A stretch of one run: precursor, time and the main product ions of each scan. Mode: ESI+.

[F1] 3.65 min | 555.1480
331.098 100
400.000 44
538.226 36
331.111 35
456.392 31
332.099 26
320.085 23
432.214 22
384.076 21
174.141 21
381.037 21
277.077 20
223.986 19
345.174 18

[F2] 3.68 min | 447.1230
179.032 100
343.100 99
215.054 98
273.093 88
389.110 40
255.086 27
157.051 25
274.096 14
344.111 11
390.116 9
216.056 8
299.108 7
371.100 7
429.137 6

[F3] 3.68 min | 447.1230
215.053 100
343.102 95
179.032 87
273.095 74
389.105 25
344.104 18
179.042 18
157.047 11
274.103 11
255.079 10
255.090 10
260.982 9
371.099 9
224.058 7

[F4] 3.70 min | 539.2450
231.145 100
297.123 89
199.119 68
437.219 58
395.189 56
392.167 55
366.139 54
504.157 53
400.174 49
328.192 46
167.132 45
336.094 44
281.948 43
419.193 42

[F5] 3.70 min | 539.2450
521.216 100
501.208 80
173.139 67
522.276 50
402.887 44
218.086 36
467.211 35
277.066 33
293.100 33
379.124 33
504.167 33
521.312 33
521.164 32
114.100 31

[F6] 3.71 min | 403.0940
287.112 100
229.071 84
287.128 28
313.127 21
305.160 17
193.087 16
288.114 14
229.058 14
134.123 12
349.158 11
368.113 10
260.150 9
170.043 9
174.146 9

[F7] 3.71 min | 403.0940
229.069 100
287.114 87
287.104 35
288.118 30
305.159 18
321.118 16
385.117 11
270.191 10
193.096 9
157.057 8
157.048 8
139.124 7
283.087 7
116.107 7

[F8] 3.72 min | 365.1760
112.113 100
208.118 91
284.114 90
250.115 89
237.170 88
156.094 84
190.098 83
347.169 79
332.092 78
291.776 77
144.103 75
162.088 69
365.181 69
190.090 69

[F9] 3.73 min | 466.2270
466.221 100
431.153 75
430.227 70
421.237 64
242.116 62
337.092 62
449.192 62
448.237 60
225.131 59
98.029 58
352.210 58
408.191 55
449.209 55
334.221 54

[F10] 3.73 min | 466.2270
466.222 100
366.246 48
448.209 46
362.110 45
144.095 40
449.210 40
362.198 34
449.238 31
355.130 29
204.111 28
254.083 27
220.060 26
337.191 25
352.231 24

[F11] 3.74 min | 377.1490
319.175 100
305.159 84
295.155 20
251.150 18
150.121 17
331.167 17
306.169 16
147.025 16
168.069 15
255.063 15
333.156 14
296.103 13
160.123 12
263.167 12

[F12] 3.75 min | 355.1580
126.056 100
208.137 80
108.049 66
244.153 63
110.099 30
209.135 25
218.162 18
98.098 18
112.121 17
292.120 15
208.125 15
156.108 14
195.029 14
273.088 14

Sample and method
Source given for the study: cover crops
Preparation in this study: Root exudates analyzed by UPLC coupled to Xevo G2-XS Q-TOF mass spectrometer in fast DDA mode.
Material: root exudate
Title: CoverCrop RootExudates LCMS/MS DDA
Keywords: cover crops
Repository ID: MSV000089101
